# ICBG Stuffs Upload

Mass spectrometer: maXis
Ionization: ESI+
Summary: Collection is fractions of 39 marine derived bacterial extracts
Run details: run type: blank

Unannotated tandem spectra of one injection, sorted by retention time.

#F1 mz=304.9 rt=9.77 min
mass/charge	rel. int.
121.1	22
128.4	21
132.0	22
143.3	21
174.9	23
185.9	20
209.9	78
227.9	94
237.9	33
245.9	82
246.9	21
249.9	21
260.4	26
260.9	34
261.4	25
263.9	100
264.9	40
265.9	22

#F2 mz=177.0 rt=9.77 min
mass/charge	rel. int.
94.3	44
116.9	43
117.0	43
118.9	42
125.0	42
139.0	45
141.0	47
151.0	39
153.0	42
157.0	40
157.3	63
158.1	41
166.0	42
167.0	48
167.9	38
171.0	40
173.0	38
175.0	100

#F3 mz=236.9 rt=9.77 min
mass/charge	rel. int.
129.5	44
134.9	44
134.9	58
150.0	43
151.9	59
153.0	47
155.0	41
168.9	100
171.0	45
178.9	43
183.9	48
194.9	52
198.9	52
199.9	45
200.9	51
212.9	42
214.9	64
234.9	92

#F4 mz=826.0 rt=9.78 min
mass/charge	rel. int.
157.1	32
245.9	31
245.9	29
261.9	29
293.9	39
337.9	36
469.9	34
554.5	29
581.9	60
584.2	40
639.7	34
653.6	32
663.9	32
693.9	62
730.8	30
826.0	100
826.0	36
826.1	37

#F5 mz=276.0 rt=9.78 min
mass/charge	rel. int.
115.3	20
120.1	21
165.9	29
168.9	26
183.9	56
186.9	19
198.9	38
199.4	21
201.9	19
202.0	18
203.9	28
207.0	21
210.0	19
216.9	19
225.2	25
235.0	100
236.0	31
253.0	19

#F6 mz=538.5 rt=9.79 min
mass/charge	rel. int.
151.0	79
158.9	42
237.0	60
321.9	43
331.0	65
340.9	47
342.9	43
348.5	60
348.5	81
386.5	54
395.5	89
413.9	46
413.9	55
431.9	44
433.9	69
451.9	42
453.9	100
454.9	47

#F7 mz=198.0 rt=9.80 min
mass/charge	rel. int.
75.2	28
89.9	29
104.4	40
116.9	30
132.2	35
134.6	31
138.9	51
139.0	100
146.0	31
151.9	34
154.5	29
157.0	89
159.0	47
170.9	36
175.0	75
177.0	52
182.9	31
193.0	29

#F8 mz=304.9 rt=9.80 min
mass/charge	rel. int.
165.0	24
165.4	31
186.9	38
208.9	28
209.9	51
212.9	25
227.9	27
227.9	34
237.9	34
245.9	69
247.9	25
255.7	27
256.9	34
261.0	37
261.9	25
263.9	100
265.9	29
277.4	27

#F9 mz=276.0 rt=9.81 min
mass/charge	rel. int.
91.9	31
130.0	23
133.9	23
136.9	24
156.9	23
158.9	23
168.9	36
183.9	60
185.9	32
198.9	49
201.0	24
208.9	33
216.9	67
218.0	24
233.9	23
235.0	100
236.0	26
253.0	44

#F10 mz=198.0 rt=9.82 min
mass/charge	rel. int.
54.5	17
83.1	17
97.6	16
121.0	100
123.0	28
129.7	19
134.9	23
139.0	49
141.0	67
157.0	57
158.0	17
159.0	59
160.0	18
172.0	19
175.0	76
175.0	27
177.0	50
195.0	23

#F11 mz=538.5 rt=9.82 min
mass/charge	rel. int.
190.0	40
221.9	40
246.9	41
274.5	52
313.0	44
321.5	68
329.5	53
330.5	61
338.5	60
342.8	56
377.9	48
386.5	67
395.5	100
414.7	43
424.5	53
433.9	44
451.5	47
498.5	40

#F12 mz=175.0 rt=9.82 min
mass/charge	rel. int.
104.0	18
129.0	19
132.0	14
134.9	18
139.0	25
141.0	22
153.0	25
157.0	32
159.0	25
160.0	18
164.0	24
175.0	100
175.1	4

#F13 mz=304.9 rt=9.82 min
mass/charge	rel. int.
66.8	24
105.1	24
147.9	22
178.6	21
198.9	26
209.9	33
216.9	22
223.8	25
227.4	24
227.9	42
235.9	23
237.9	23
245.9	25
253.9	21
261.9	27
262.0	22
263.9	100
265.9	21

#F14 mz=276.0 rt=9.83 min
mass/charge	rel. int.
129.1	24
150.9	22
158.9	26
167.9	22
170.0	21
181.0	21
183.9	43
183.9	23
198.9	42
201.9	25
201.9	23
208.9	33
216.9	28
232.9	23
235.0	100
237.0	42
250.9	21
253.0	21

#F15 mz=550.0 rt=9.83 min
mass/charge	rel. int.
95.0	31
116.0	100
134.0	36
161.0	29
168.5	29
176.0	36
229.7	36
298.1	30
312.5	31
315.9	32
342.8	30
343.0	29
349.5	31
386.5	32
394.9	32
405.8	32
411.9	34
448.2	31

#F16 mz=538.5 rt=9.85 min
mass/charge	rel. int.
95.0	50
151.0	43
208.1	47
260.0	50
267.5	45
288.0	49
292.5	48
299.9	47
315.5	43
321.9	57
336.4	47
339.5	100
339.5	83
342.9	46
395.5	78
433.9	43
442.5	46
453.9	47

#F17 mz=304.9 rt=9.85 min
mass/charge	rel. int.
88.7	28
102.5	32
167.9	24
197.2	39
200.3	30
201.9	36
208.9	27
210.9	24
227.9	29
236.9	25
245.9	89
254.8	30
261.9	25
263.9	100
264.9	37
265.9	64
268.9	40
287.9	25

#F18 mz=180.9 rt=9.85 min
mass/charge	rel. int.
63.5	31
95.2	34
98.0	34
114.0	23
116.9	52
124.6	5
133.9	34
135.0	63
155.0	46
157.0	21
159.0	29
160.0	26
165.0	54
171.0	100
175.0	40
177.0	53

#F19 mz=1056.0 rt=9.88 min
mass/charge	rel. int.
52.8	57
123.4	26
135.0	48
149.0	41
443.9	60
533.4	49
708.6	48
748.6	26
767.6	27
791.6	43
848.6	34
867.7	24
886.1	35
915.6	31
944.0	73
944.0	100
945.0	33
1054.0	32

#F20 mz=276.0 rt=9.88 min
mass/charge	rel. int.
80.7	20
158.9	27
167.9	40
168.9	32
177.9	18
180.9	19
183.9	38
186.9	30
198.2	21
198.9	60
201.9	23
203.9	20
213.9	23
216.8	24
216.9	46
217.9	18
234.9	100
242.9	25

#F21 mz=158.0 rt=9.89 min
mass/charge	rel. int.
75.2	65
81.9	42
89.0	54
93.0	44
98.0	41
107.0	40
117.0	42
121.0	42
125.0	45
126.0	46
134.0	100
135.0	45
143.5	68
145.9	63
146.5	57
149.9	38
152.9	79
158.0	55

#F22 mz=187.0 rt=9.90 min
mass/charge	rel. int.
51.4	60
74.1	44
99.0	47
121.0	33
121.4	43
121.5	46
121.7	31
125.0	45
129.0	63
135.5	38
136.0	44
149.9	44
171.0	100
175.0	50
175.0	40
176.9	53
178.9	33
186.9	41

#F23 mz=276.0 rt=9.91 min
mass/charge	rel. int.
134.9	31
160.9	30
165.9	35
168.9	38
176.9	29
183.9	43
185.9	27
198.9	53
200.9	31
216.9	61
224.9	37
235.0	100
236.0	49
236.9	49
238.0	27
253.0	44
255.0	28
276.0	27

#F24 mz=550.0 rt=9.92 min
mass/charge	rel. int.
79.1	33
114.0	45
116.0	100
118.0	65
185.0	41
221.0	31
230.9	32
246.9	34
288.0	29
312.5	33
321.9	56
330.0	29
357.9	31
359.7	36
447.7	29
481.5	39
490.9	39
546.0	54

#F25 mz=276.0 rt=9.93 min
mass/charge	rel. int.
49.3	13
134.9	16
153.0	14
167.9	13
168.9	21
170.0	15
176.9	13
183.9	34
186.6	13
186.8	14
193.9	15
198.9	28
216.9	14
217.9	21
218.9	15
235.0	100
237.0	21
268.9	13

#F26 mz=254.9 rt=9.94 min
mass/charge	rel. int.
96.3	19
97.1	18
151.1	21
168.9	32
177.9	32
183.9	53
186.9	43
198.1	19
198.9	28
201.9	31
203.9	28
210.5	20
216.9	30
218.9	22
219.9	22
235.0	100
242.0	20
253.0	33

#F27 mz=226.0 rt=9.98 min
mass/charge	rel. int.
58.4	23
115.0	28
115.3	29
121.0	28
124.0	25
138.9	31
139.0	23
141.1	32
149.1	28
153.0	26
157.0	26
159.0	28
169.9	28
175.0	100
180.9	24
185.0	61
187.4	33
197.1	26

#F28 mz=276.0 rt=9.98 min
mass/charge	rel. int.
132.9	36
158.9	16
161.9	16
165.9	25
167.9	18
168.9	19
173.9	18
183.9	19
194.9	23
198.9	21
202.0	15
216.9	40
221.9	15
229.9	15
235.0	100
235.9	22
253.0	34
260.9	18

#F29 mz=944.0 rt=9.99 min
mass/charge	rel. int.
147.3	65
242.1	28
456.3	45
505.3	33
655.2	27
692.7	29
706.3	46
725.3	29
787.6	39
809.7	30
815.1	21
847.6	41
873.6	31
880.6	25
922.1	25
944.0	100
944.1	23
944.2	26

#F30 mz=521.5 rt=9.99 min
mass/charge	rel. int.
154.4	56
157.8	56
176.0	100
187.0	54
250.9	56
299.4	57
312.5	57
332.5	54
334.8	69
342.0	56
348.5	70
353.9	57
375.1	68
379.6	57
380.9	67
404.5	57
468.1	63
475.5	60

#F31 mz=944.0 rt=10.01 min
mass/charge	rel. int.
107.0	19
325.4	16
433.5	28
437.9	42
656.7	33
665.7	12
772.8	36
774.1	24
790.0	18
830.7	21
846.4	20
866.6	13
902.0	28
903.0	13
922.0	22
923.0	15
944.0	100
944.1	24
